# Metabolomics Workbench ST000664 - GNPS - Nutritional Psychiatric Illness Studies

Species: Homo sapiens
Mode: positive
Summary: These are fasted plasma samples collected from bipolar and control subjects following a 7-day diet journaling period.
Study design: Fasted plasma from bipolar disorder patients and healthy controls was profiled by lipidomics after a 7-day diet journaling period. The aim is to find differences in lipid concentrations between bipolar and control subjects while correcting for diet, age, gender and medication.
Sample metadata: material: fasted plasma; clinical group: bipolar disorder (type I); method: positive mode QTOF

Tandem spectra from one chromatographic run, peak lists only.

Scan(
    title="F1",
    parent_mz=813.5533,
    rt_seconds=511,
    m_z=[184.073, 217.018, 264.269, 619.527, 633.637, 795.685, 813.551],
    y=[82, 66, 4, 100, 10, 32, 55]
)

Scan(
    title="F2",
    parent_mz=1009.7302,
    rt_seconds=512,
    m_z=[184.073, 815.700, 1009.731],
    y=[13, 100, 23]
)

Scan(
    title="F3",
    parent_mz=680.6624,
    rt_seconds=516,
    m_z=[59.062, 383.316, 407.316, 495.264, 551.327, 575.501, 604.604, 607.392, 663.450, 680.665],
    y=[15, 1, 2, 4, 4, 2, 3, 6, 20, 100]
)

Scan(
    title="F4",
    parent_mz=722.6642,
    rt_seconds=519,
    m_z=[59.064, 100.113, 321.209, 322.221, 369.349, 404.317, 605.607, 607.570, 662.515, 705.488],
    y=[58, 90, 30, 31, 100, 28, 28, 97, 60, 66]
)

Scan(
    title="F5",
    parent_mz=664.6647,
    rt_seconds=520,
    m_z=[59.063, 278.285, 279.286, 280.290, 296.303, 297.303, 629.529, 646.641, 647.548, 664.666],
    y=[15, 8, 9, 5, 4, 4, 5, 49, 9, 100]
)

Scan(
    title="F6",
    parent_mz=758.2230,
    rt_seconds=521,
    m_z=[184.073, 221.081, 281.052, 299.059, 341.018, 355.070, 415.040, 429.090, 503.106, 758.220],
    y=[23, 3, 14, 2, 7, 5, 5, 10, 11, 100]
)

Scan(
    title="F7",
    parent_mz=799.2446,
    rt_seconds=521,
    m_z=[217.018, 411.046, 587.059, 605.075, 799.249],
    y=[49, 100, 5, 30, 20]
)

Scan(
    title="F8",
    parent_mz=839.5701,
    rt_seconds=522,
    m_z=[184.072, 217.018, 645.537, 655.612, 656.627, 762.502, 779.613, 780.620, 781.562, 792.549],
    y=[8, 30, 79, 6, 44, 7, 15, 100, 8, 9]
)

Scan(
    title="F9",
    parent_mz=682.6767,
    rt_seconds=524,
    m_z=[59.062, 265.282, 609.380, 619.617, 624.641, 637.633, 647.583, 665.461, 665.495, 682.683],
    y=[30, 3, 3, 15, 5, 3, 3, 8, 3, 100]
)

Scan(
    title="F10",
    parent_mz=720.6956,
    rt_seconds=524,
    m_z=[59.063, 184.074, 369.354, 579.535, 605.554, 635.556, 644.631, 644.658, 662.660, 720.694],
    y=[9, 3, 1, 14, 1, 3, 3, 1, 2, 100]
)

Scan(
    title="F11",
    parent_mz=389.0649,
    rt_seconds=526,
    m_z=[116.968, 134.978, 195.036, 371.053, 389.066],
    y=[26, 4, 100, 17, 5]
)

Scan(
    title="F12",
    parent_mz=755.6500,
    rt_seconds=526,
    m_z=[59.061, 579.538, 580.539, 611.862, 634.527, 635.479, 695.505, 695.551, 696.509, 697.564],
    y=[72, 44, 19, 15, 15, 81, 100, 16, 61, 21]
)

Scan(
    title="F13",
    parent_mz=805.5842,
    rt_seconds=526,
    m_z=[195.036, 341.311, 342.307, 359.316, 360.316, 429.242, 429.259, 430.253, 622.490, 746.472],
    y=[100, 28, 32, 26, 28, 53, 22, 43, 27, 23]
)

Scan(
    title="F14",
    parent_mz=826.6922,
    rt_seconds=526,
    m_z=[184.072, 264.270, 646.654, 658.611, 664.664, 778.557, 808.684, 808.702, 815.663, 815.695],
    y=[100, 9, 21, 10, 8, 9, 13, 54, 18, 43]
)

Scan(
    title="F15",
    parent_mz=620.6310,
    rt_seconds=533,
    m_z=[252.257, 265.280, 266.282, 284.295, 284.306, 354.372, 602.621, 607.553, 607.590, 620.633],
    y=[1, 2, 21, 4, 1, 8, 33, 5, 7, 100]
)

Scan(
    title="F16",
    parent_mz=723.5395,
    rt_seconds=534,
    m_z=[323.225, 341.236, 379.249, 397.262, 607.498, 663.521, 681.520, 706.502, 723.542],
    y=[26, 7, 3, 2, 2, 40, 1, 3, 100]
)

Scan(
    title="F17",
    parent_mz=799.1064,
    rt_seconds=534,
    m_z=[217.017, 393.032, 411.047, 587.050, 605.070, 799.100],
    y=[64, 5, 100, 12, 41, 22]
)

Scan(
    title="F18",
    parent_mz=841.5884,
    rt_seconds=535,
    m_z=[184.073, 217.017, 647.555, 841.580],
    y=[6, 53, 100, 85]
)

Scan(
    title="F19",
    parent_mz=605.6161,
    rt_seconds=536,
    m_z=[59.060, 217.018, 218.019, 264.259, 265.276, 411.046, 412.041, 588.284, 588.404, 588.493],
    y=[4, 91, 10, 8, 8, 100, 18, 3, 9, 3]
)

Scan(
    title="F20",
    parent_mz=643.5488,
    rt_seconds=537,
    m_z=[341.304, 342.308, 606.619, 607.564, 608.565, 609.604, 609.972, 610.184, 610.375, 626.577],
    y=[34, 34, 4, 14, 100, 4, 4, 7, 4, 6]
)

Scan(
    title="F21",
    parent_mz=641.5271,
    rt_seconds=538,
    m_z=[195.036, 253.087, 341.303, 371.053, 389.068, 565.069, 606.557, 607.564, 608.551],
    y=[14, 4, 23, 13, 7, 4, 17, 100, 6]
)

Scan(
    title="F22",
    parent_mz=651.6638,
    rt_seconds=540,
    m_z=[264.268, 265.272, 282.278, 283.282, 603.625, 615.624, 633.635],
    y=[28, 21, 4, 3, 3, 12, 100]
)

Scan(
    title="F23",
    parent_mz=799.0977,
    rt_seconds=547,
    m_z=[217.018, 411.046, 587.060, 605.074, 799.100],
    y=[54, 100, 4, 33, 21]
)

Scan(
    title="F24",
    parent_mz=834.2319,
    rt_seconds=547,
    m_z=[184.075, 195.036, 221.084, 281.049, 355.071, 356.069, 357.064, 357.084, 647.552, 834.235],
    y=[7, 6, 3, 5, 13, 6, 5, 2, 3, 100]
)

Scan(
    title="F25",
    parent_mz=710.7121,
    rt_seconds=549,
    m_z=[59.063, 278.286, 634.652, 647.648, 652.652, 665.665, 710.708],
    y=[12, 1, 2, 2, 2, 1, 100]
)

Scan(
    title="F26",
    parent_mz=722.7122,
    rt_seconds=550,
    m_z=[59.063, 264.269, 369.351, 425.358, 607.566, 646.648, 671.577, 704.685, 705.491, 722.710],
    y=[11, 1, 7, 1, 3, 3, 1, 1, 2, 100]
)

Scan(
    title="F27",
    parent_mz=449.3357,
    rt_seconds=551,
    m_z=[59.063, 116.969, 195.035, 253.086, 255.099, 285.068, 344.906, 345.018, 388.987, 449.336],
    y=[98, 4, 14, 11, 32, 9, 5, 5, 8, 100]
)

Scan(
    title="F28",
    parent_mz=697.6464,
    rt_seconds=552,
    m_z=[59.063, 339.287, 370.349, 580.546, 582.519, 582.543, 634.657, 652.653, 679.675, 697.636],
    y=[17, 5, 3, 5, 3, 15, 3, 7, 7, 100]
)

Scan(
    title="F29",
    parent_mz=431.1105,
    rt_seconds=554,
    m_z=[116.967, 134.978, 195.035, 237.083, 431.111],
    y=[15, 3, 68, 100, 10]
)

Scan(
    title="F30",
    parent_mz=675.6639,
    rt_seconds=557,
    m_z=[360.351, 638.575, 640.624, 641.691, 642.067, 642.285, 642.481, 642.669, 658.637, 675.659],
    y=[41, 5, 100, 4, 4, 9, 4, 4, 7, 12]
)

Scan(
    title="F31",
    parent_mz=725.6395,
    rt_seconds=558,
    m_z=[59.063, 195.041, 253.099, 494.433, 522.464, 542.488, 665.654, 666.478, 725.634],
    y=[15, 4, 1, 1, 3, 2, 4, 6, 100]
)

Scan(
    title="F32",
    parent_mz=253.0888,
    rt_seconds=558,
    m_z=[59.063, 116.968, 134.979, 195.037, 253.090],
    y=[47, 70, 5, 100, 10]
)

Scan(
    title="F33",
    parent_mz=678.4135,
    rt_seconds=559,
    m_z=[292.297, 361.356, 362.357, 363.360, 641.631, 642.633, 643.636, 660.662],
    y=[4, 7, 8, 4, 6, 21, 100, 17]
)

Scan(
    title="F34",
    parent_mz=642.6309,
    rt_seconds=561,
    m_z=[341.304, 607.565, 642.633],
    y=[15, 63, 100]
)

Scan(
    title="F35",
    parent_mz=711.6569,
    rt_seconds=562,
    m_z=[59.063, 343.222, 369.359, 437.360, 438.360, 551.513, 552.508, 578.525, 693.708, 711.657],
    y=[24, 1, 2, 1, 2, 1, 4, 1, 1, 100]
)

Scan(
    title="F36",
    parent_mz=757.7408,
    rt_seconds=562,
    m_z=[83.088, 100.113, 184.075, 337.241, 338.244, 355.255, 675.586, 696.567, 697.584, 757.736],
    y=[2, 27, 3, 10, 5, 3, 45, 2, 28, 100]
)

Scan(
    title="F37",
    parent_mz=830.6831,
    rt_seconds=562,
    m_z=[184.074, 195.036, 369.333, 601.522, 647.504, 680.610, 771.497, 771.583, 772.604, 813.666],
    y=[100, 87, 8, 9, 17, 17, 25, 8, 7, 8]
)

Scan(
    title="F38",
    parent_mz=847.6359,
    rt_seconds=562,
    m_z=[116.970, 184.071, 195.036, 680.614, 789.617, 847.641],
    y=[5, 3, 100, 17, 4, 48]
)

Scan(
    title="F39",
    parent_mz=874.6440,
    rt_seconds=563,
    m_z=[217.018, 680.620, 874.647],
    y=[39, 93, 100]
)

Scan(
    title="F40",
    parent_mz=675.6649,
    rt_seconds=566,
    m_z=[360.352, 640.626, 675.662],
    y=[17, 100, 7]
)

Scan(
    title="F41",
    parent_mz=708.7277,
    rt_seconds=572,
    m_z=[59.063, 367.337, 369.349, 370.353, 411.372, 593.516, 593.571, 663.449, 691.603, 708.730],
    y=[12, 8, 25, 7, 9, 9, 12, 11, 13, 100]
)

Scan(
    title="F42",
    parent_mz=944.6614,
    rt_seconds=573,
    m_z=[341.306, 359.325, 483.385, 553.299, 569.327, 569.346, 884.568, 927.646, 927.678, 944.650],
    y=[26, 25, 29, 41, 100, 28, 23, 21, 43, 84]
)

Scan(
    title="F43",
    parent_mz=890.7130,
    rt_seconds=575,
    m_z=[571.470, 575.504, 577.519, 591.496, 595.470, 603.531, 617.512, 873.694, 873.747, 890.715],
    y=[9, 2, 7, 19, 3, 5, 11, 2, 5, 100]
)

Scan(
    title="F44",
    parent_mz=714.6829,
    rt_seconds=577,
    m_z=[59.063, 71.085, 165.094, 369.352, 413.351, 439.383, 581.530, 609.590, 703.610, 714.682],
    y=[11, 4, 5, 17, 6, 5, 3, 9, 11, 100]
)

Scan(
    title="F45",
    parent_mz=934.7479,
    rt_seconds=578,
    m_z=[339.292, 599.501, 613.482, 615.494, 621.477, 621.501, 623.502, 625.513, 917.720, 934.742],
    y=[3, 2, 2, 4, 2, 1, 43, 6, 11, 100]
)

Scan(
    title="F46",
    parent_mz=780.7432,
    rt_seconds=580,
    m_z=[100.113, 184.073, 475.325, 575.487, 597.480, 721.477, 745.606, 745.643, 763.628, 780.738],
    y=[22, 41, 14, 13, 29, 39, 36, 24, 14, 100]
)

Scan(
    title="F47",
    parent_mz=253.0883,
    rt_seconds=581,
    m_z=[59.063, 116.968, 134.980, 195.037, 253.092],
    y=[45, 71, 7, 100, 10]
)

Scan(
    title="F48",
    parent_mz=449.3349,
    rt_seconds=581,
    m_z=[59.063, 116.971, 195.034, 195.044, 196.048, 255.094, 387.091, 449.337],
    y=[77, 6, 19, 3, 9, 3, 9, 100]
)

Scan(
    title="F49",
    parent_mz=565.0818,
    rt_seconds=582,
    m_z=[195.035, 268.948, 310.994, 329.008, 371.053, 565.080],
    y=[26, 5, 4, 15, 100, 9]
)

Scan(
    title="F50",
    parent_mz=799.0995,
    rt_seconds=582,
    m_z=[217.018, 393.038, 411.046, 587.060, 605.073, 799.100],
    y=[50, 3, 100, 3, 30, 19]
)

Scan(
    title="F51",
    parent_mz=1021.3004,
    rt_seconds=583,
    m_z=[59.063, 122.083, 827.154, 1002.894, 1021.308],
    y=[4, 1, 2, 5, 100]
)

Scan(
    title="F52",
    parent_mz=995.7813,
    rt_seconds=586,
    m_z=[184.075, 195.036, 196.039, 621.479, 647.495, 801.727, 801.767, 821.665, 992.613, 995.768],
    y=[5, 9, 5, 7, 5, 5, 6, 7, 5, 100]
)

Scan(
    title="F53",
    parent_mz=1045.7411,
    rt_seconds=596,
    m_z=[116.969, 195.035, 851.675, 851.700, 875.703, 895.751, 950.704, 950.730, 985.628, 1045.750],
    y=[6, 100, 6, 8, 4, 4, 5, 10, 4, 65]
)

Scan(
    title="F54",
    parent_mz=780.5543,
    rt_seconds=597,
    m_z=[184.073, 481.420, 507.438, 509.456, 521.453, 535.473, 549.486, 563.501, 721.481, 780.547],
    y=[9, 18, 20, 21, 27, 24, 15, 9, 9, 100]
)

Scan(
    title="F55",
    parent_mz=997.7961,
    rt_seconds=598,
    m_z=[184.072, 195.035, 196.039, 649.525, 651.526, 761.593, 849.707, 912.679, 915.670, 997.790],
    y=[4, 26, 7, 2, 5, 3, 3, 3, 5, 100]
)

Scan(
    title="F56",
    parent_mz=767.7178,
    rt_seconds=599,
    m_z=[59.062, 468.404, 494.424, 495.441, 496.443, 522.459, 550.497, 552.507, 578.515, 731.617],
    y=[42, 53, 100, 59, 58, 89, 66, 50, 76, 61]
)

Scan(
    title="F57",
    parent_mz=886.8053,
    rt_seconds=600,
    m_z=[59.063, 60.066, 277.216, 575.501, 869.716, 883.902, 883.931],
    y=[100, 6, 4, 12, 75, 6, 4]
)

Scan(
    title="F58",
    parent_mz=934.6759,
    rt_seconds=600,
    m_z=[589.508, 849.690, 852.696, 876.709, 900.699, 934.663],
    y=[3, 100, 5, 8, 5, 86]
)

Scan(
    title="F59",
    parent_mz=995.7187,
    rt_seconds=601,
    m_z=[195.035, 339.288, 647.500, 648.498, 649.514, 650.517, 695.494, 696.502, 978.756],
    y=[32, 4, 5, 7, 57, 100, 5, 12, 17]
)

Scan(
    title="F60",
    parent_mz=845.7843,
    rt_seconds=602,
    m_z=[546.458, 547.470, 548.473, 550.489, 572.474, 573.486, 574.489, 599.502, 600.505, 828.713],
    y=[30, 66, 100, 49, 40, 51, 91, 29, 69, 65]
)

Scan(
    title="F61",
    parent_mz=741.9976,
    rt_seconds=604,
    m_z=[342.308, 440.418, 576.831, 577.850, 659.929, 706.681, 739.627, 742.003],
    y=[2, 3, 1, 31, 14, 20, 1, 100]
)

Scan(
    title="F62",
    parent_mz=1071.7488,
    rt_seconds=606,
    m_z=[116.968, 195.036, 875.721, 876.707, 877.712, 901.725, 926.727, 1071.749],
    y=[3, 82, 3, 14, 58, 14, 3, 100]
)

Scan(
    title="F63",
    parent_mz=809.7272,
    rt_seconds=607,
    m_z=[59.063, 184.075, 495.443, 521.457, 523.471, 549.484, 577.521, 626.589, 750.575, 809.729],
    y=[7, 5, 9, 13, 8, 11, 4, 3, 4, 100]
)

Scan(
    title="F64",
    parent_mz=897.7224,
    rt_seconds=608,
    m_z=[597.487, 598.490, 599.502, 600.505, 601.518, 602.521, 624.505, 626.520, 862.733, 880.745],
    y=[34, 63, 61, 100, 36, 67, 6, 7, 11, 89]
)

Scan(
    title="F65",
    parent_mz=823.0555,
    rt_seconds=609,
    m_z=[522.459, 523.463, 524.474, 525.477, 548.474, 549.479, 550.490, 551.493, 576.505, 577.509],
    y=[67, 77, 36, 35, 71, 100, 75, 87, 58, 78]
)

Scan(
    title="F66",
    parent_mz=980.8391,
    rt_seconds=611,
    m_z=[601.518, 625.515, 647.507, 649.512, 786.598, 846.774, 905.750, 929.763, 963.775, 980.842],
    y=[20, 3, 6, 8, 33, 4, 3, 5, 4, 100]
)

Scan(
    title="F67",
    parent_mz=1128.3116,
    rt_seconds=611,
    m_z=[221.083, 281.049, 295.106, 341.015, 355.071, 429.086, 503.102, 851.722, 1111.299, 1128.311],
    y=[3, 4, 1, 2, 10, 12, 3, 2, 2, 100]
)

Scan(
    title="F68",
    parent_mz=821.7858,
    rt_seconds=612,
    m_z=[521.456, 522.459, 523.471, 524.475, 547.471, 548.474, 549.487, 550.490, 575.502, 576.506],
    y=[40, 66, 38, 64, 54, 100, 46, 87, 39, 89]
)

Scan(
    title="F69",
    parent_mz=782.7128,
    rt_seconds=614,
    m_z=[184.073, 481.427, 495.443, 509.457, 523.470, 537.488, 551.503, 565.521, 579.540, 782.721],
    y=[27, 4, 8, 50, 35, 41, 8, 6, 2, 100]
)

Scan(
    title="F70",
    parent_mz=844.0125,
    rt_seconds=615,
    m_z=[184.072, 523.460, 544.540, 547.474, 571.478, 573.496, 577.515, 599.519, 786.602, 826.799],
    y=[75, 36, 100, 34, 35, 53, 82, 39, 27, 23]
)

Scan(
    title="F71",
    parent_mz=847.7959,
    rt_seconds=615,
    m_z=[547.471, 548.474, 549.486, 550.489, 573.487, 574.489, 575.502, 576.504, 602.522, 830.730],
    y=[42, 67, 71, 100, 60, 98, 63, 96, 56, 35]
)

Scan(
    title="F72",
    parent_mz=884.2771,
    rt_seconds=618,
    m_z=[551.502, 563.498, 579.821, 580.826, 611.503, 611.877, 866.828, 867.736, 877.719, 884.280],
    y=[18, 27, 30, 26, 22, 20, 21, 18, 33, 100]
)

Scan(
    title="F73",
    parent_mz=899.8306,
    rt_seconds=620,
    m_z=[576.506, 599.502, 600.505, 601.517, 602.520, 603.535, 604.537, 626.522, 864.750, 882.761],
    y=[19, 67, 98, 72, 100, 25, 47, 24, 14, 93]
)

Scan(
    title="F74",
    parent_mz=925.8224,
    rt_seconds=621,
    m_z=[578.520, 579.525, 580.528, 601.517, 602.521, 625.515, 626.520, 627.533, 628.537, 908.775],
    y=[33, 46, 30, 25, 46, 40, 72, 28, 53, 100]
)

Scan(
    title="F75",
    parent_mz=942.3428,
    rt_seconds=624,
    m_z=[59.062, 111.092, 649.507, 854.706, 854.762, 906.888, 924.853, 925.777, 925.815, 942.347],
    y=[29, 17, 15, 3, 6, 13, 13, 100, 10, 30]
)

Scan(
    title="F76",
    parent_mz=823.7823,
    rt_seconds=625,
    m_z=[523.472, 524.475, 549.487, 550.491, 551.502, 552.506, 577.519, 578.522, 806.726],
    y=[35, 57, 53, 100, 15, 29, 23, 53, 3]
)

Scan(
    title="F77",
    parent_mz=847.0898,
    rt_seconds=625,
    m_z=[524.479, 547.473, 549.488, 550.490, 551.502, 573.486, 575.500, 577.515, 578.514, 601.517],
    y=[7, 56, 100, 16, 14, 88, 99, 11, 7, 31]
)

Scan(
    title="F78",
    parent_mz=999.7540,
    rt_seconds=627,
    m_z=[100.113, 195.036, 601.533, 654.545, 879.726, 879.748, 939.748, 982.679, 982.801, 999.750],
    y=[17, 100, 13, 9, 9, 11, 11, 12, 9, 75]
)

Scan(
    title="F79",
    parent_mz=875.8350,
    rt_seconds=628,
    m_z=[263.237, 575.499, 576.503, 577.515, 578.518, 601.515, 602.519, 603.535, 604.534, 858.758],
    y=[10, 79, 100, 68, 83, 74, 100, 23, 42, 50]
)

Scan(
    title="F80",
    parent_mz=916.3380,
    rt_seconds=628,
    m_z=[610.871, 611.877, 612.883, 613.890, 614.894, 916.334],
    y=[17, 100, 93, 53, 7, 97]
)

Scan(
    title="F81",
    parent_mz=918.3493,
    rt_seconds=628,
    m_z=[611.905, 612.884, 613.889, 614.897, 615.896, 915.396, 918.347],
    y=[5, 33, 100, 31, 3, 4, 62]
)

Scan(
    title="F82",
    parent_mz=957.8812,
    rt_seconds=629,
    m_z=[59.063, 83.087, 100.113, 101.116, 577.500, 954.774],
    y=[58, 7, 100, 13, 9, 11]
)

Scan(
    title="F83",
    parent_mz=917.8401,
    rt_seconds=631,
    m_z=[59.063, 611.878, 612.885, 613.891, 614.896],
    y=[3, 6, 66, 100, 12]
)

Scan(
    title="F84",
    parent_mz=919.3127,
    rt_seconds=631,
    m_z=[612.887, 613.891, 614.895, 615.901],
    y=[9, 79, 100, 12]
)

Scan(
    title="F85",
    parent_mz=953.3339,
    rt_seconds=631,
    m_z=[59.062, 604.538, 605.542, 606.552, 652.538, 653.541, 759.575, 923.296, 935.789, 953.340],
    y=[7, 12, 11, 5, 7, 7, 6, 6, 7, 100]
)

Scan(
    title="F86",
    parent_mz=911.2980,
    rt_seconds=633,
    m_z=[606.847, 607.850, 608.856, 609.863, 610.871, 611.878, 612.884, 613.884, 829.710, 911.307],
    y=[18, 25, 19, 15, 11, 9, 5, 2, 1, 100]
)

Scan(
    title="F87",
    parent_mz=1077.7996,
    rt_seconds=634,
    m_z=[116.967, 195.036, 883.770, 1077.800],
    y=[4, 89, 5, 100]
)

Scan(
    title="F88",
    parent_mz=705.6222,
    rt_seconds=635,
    m_z=[59.063, 147.119, 175.145, 184.078, 219.211, 259.246, 287.281, 369.353, 371.353, 705.627],
    y=[25, 4, 5, 8, 3, 5, 7, 56, 3, 100]
)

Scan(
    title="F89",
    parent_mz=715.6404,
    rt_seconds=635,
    m_z=[369.352, 370.356, 698.596],
    y=[87, 100, 3]
)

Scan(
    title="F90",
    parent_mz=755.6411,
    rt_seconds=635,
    m_z=[59.063, 179.173, 201.181, 369.356, 370.364, 696.570, 696.597, 755.646],
    y=[20, 2, 2, 9, 14, 1, 12, 100]
)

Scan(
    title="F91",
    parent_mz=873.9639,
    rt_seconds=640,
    m_z=[573.487, 574.486, 574.586, 575.505, 576.505, 577.523, 599.500, 600.505, 601.520, 856.743],
    y=[25, 30, 52, 100, 91, 27, 33, 70, 48, 42]
)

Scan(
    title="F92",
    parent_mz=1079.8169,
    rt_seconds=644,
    m_z=[116.967, 184.073, 195.035, 1079.817],
    y=[4, 4, 85, 100]
)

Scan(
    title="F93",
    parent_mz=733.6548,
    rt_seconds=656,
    m_z=[59.063, 184.072, 185.076, 369.349, 384.377, 436.397, 673.576, 674.586, 680.508, 733.663],
    y=[13, 35, 7, 16, 8, 5, 6, 94, 7, 100]
)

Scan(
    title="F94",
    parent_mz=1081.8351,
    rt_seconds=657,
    m_z=[116.967, 184.069, 195.036, 370.351, 1021.978, 1081.834],
    y=[4, 2, 71, 5, 4, 100]
)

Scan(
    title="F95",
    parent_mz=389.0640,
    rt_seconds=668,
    m_z=[116.968, 134.979, 195.037, 371.054, 389.061],
    y=[28, 4, 100, 20, 4]
)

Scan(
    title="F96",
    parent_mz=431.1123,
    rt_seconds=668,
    m_z=[116.968, 134.979, 195.037, 237.084, 431.109],
    y=[16, 3, 67, 100, 11]
)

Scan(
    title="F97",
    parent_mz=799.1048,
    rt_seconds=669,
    m_z=[217.017, 411.046, 605.073, 799.104],
    y=[53, 100, 30, 18]
)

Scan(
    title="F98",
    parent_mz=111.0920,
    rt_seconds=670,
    m_z=[54.036, 55.044, 56.052, 57.058, 81.046, 83.062, 95.062, 96.069, 111.094],
    y=[2, 1, 12, 1, 14, 6, 9, 41, 100]
)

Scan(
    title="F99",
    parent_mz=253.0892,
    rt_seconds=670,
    m_z=[59.063, 116.968, 134.978, 195.036, 253.089],
    y=[42, 67, 6, 100, 13]
)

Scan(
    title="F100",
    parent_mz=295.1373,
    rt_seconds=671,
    m_z=[116.968, 134.978, 195.036, 237.083, 295.133],
    y=[48, 6, 87, 100, 4]
)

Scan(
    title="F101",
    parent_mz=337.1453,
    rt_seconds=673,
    m_z=[59.063, 143.124, 187.000, 195.038, 201.045, 254.990, 268.998, 277.032, 279.092, 337.142],
    y=[39, 5, 10, 6, 15, 5, 7, 4, 100, 26]
)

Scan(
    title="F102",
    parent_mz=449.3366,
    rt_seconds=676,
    m_z=[59.062, 195.032, 197.044, 253.085, 254.996, 255.102, 345.010, 361.044, 373.060, 433.095],
    y=[100, 16, 6, 8, 5, 8, 8, 5, 5, 13]
)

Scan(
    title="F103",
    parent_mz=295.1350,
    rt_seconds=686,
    m_z=[116.968, 134.979, 195.036, 237.083, 295.136],
    y=[50, 6, 93, 100, 4]
)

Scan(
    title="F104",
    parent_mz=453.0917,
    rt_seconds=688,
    m_z=[217.017, 259.064, 453.093],
    y=[31, 100, 31]
)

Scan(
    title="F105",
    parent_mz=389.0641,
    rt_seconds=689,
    m_z=[116.968, 134.979, 195.037, 371.054, 389.064],
    y=[26, 4, 100, 22, 8]
)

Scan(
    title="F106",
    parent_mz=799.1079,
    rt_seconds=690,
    m_z=[217.018, 393.036, 411.047, 605.073, 799.099],
    y=[52, 3, 100, 27, 18]
)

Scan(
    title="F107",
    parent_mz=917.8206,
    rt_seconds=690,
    m_z=[59.061, 576.503, 604.534, 612.877, 723.488, 822.441, 822.499, 832.586, 835.655, 917.819],
    y=[7, 16, 2, 4, 4, 12, 4, 3, 11, 100]
)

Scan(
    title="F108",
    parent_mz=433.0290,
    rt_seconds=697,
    m_z=[186.993, 195.036, 217.018, 237.087, 238.999, 239.087, 268.995, 314.985, 372.941, 433.027],
    y=[5, 11, 12, 4, 100, 8, 6, 6, 7, 32]
)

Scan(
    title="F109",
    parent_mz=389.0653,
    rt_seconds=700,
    m_z=[116.968, 134.978, 195.036, 371.053, 389.063],
    y=[26, 4, 100, 21, 7]
)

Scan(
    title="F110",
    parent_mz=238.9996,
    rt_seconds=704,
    m_z=[59.052, 77.040, 105.034, 116.968, 117.972, 163.075, 180.979, 196.039, 197.041, 239.000],
    y=[3, 3, 14, 29, 11, 27, 4, 9, 23, 100]
)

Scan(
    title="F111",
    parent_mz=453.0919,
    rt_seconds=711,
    m_z=[217.017, 259.064, 453.093],
    y=[30, 100, 32]
)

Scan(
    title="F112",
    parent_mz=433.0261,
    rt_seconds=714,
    m_z=[186.999, 195.035, 217.017, 237.080, 238.088, 239.000, 239.089, 268.997, 372.942, 433.027],
    y=[6, 12, 11, 5, 7, 100, 10, 10, 6, 40]
)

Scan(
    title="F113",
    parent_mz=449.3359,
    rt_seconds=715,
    m_z=[59.063, 116.968, 195.038, 238.996, 328.961, 329.017, 343.030, 345.017, 433.090, 449.341],
    y=[82, 4, 9, 6, 4, 4, 4, 5, 8, 100]
)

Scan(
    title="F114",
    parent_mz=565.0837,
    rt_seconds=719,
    m_z=[195.036, 310.996, 329.007, 371.054, 565.083],
    y=[22, 5, 12, 100, 9]
)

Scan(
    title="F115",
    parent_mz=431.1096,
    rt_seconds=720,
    m_z=[116.969, 134.978, 195.036, 237.083, 431.110],
    y=[15, 3, 66, 100, 11]
)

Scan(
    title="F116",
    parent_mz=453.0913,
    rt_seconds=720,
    m_z=[217.018, 259.065, 453.094],
    y=[29, 100, 30]
)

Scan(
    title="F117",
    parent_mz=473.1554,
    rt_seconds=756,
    m_z=[116.968, 195.036, 237.082, 279.094, 413.265, 473.160],
    y=[14, 81, 100, 12, 4, 22]
)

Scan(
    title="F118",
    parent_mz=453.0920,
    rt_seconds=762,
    m_z=[217.017, 259.064, 453.093],
    y=[30, 100, 30]
)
